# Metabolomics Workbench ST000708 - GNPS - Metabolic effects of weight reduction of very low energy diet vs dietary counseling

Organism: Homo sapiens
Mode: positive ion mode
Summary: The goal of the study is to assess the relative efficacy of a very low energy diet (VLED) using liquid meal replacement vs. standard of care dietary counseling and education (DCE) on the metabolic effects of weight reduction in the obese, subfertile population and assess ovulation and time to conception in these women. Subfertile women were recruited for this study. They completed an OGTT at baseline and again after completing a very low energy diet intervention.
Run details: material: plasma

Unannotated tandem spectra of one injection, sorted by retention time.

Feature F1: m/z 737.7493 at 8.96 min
88.1131,23% 178.9997,1% 264.2685,3% 431.2867,1% 432.2813,1% 579.5349,1% 614.6225,1% 632.6337,15% 650.6468,6% 684.5656,1% 702.5762,4% 720.5739,1% 735.4030,1% 737.7462,100%

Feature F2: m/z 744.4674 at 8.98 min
184.0721,2% 216.8987,2% 263.2352,2% 272.9240,16% 337.2727,4% 455.1877,3% 591.1778,7% 599.5030,100% 600.5074,9% 603.5366,5% 609.1879,11% 627.1960,3% 744.4650,86%

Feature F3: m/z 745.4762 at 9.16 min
184.0737,1% 216.8980,2% 263.2397,1% 272.9236,17% 591.1816,4% 593.1956,2% 599.5045,53% 600.5082,5% 601.5187,60% 602.5208,6% 604.5386,8% 609.1906,9% 611.2015,3% 627.1973,3% 745.4748,100%

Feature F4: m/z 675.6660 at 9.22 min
360.3525,63% 640.6282,100% 658.6387,4% 675.6656,22%

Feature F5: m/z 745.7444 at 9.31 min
88.0776,2% 88.1128,30% 641.6253,2% 680.6320,2% 685.6102,4% 745.7415,100%

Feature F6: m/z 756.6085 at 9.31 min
337.2418,22% 397.2994,2% 416.3133,2% 636.5399,2% 683.6254,3% 696.5849,37% 756.6009,100%

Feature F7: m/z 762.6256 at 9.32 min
463.3773,4% 465.3925,15% 491.4021,4% 491.4234,3% 519.4434,6% 545.4512,7% 573.4832,6% 575.5062,2% 601.5229,6% 680.6165,100% 702.5949,5%

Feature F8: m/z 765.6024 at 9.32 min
467.4136,3% 580.5375,13% 593.1265,2% 601.5053,5% 664.6484,2% 680.6206,100% 680.6769,6% 683.6201,4% 703.5998,14%

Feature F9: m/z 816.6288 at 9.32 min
337.2418,6% 397.2990,3% 696.5865,24% 756.6003,100% 816.6317,6%

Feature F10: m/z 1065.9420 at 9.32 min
149.0236,24% 167.0340,4% 391.2841,100% 408.3226,2% 640.6268,90% 640.6558,4% 675.6814,26%

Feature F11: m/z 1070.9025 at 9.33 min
413.2631,100% 414.2582,2% 414.2713,4% 512.3896,2% 680.6199,92% 1070.8966,89%

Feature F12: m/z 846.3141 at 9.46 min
147.0654,12% 207.0313,35% 221.0846,100% 281.0499,37% 295.1027,82% 355.0706,7% 369.1215,85% 443.1408,16% 829.2596,27%
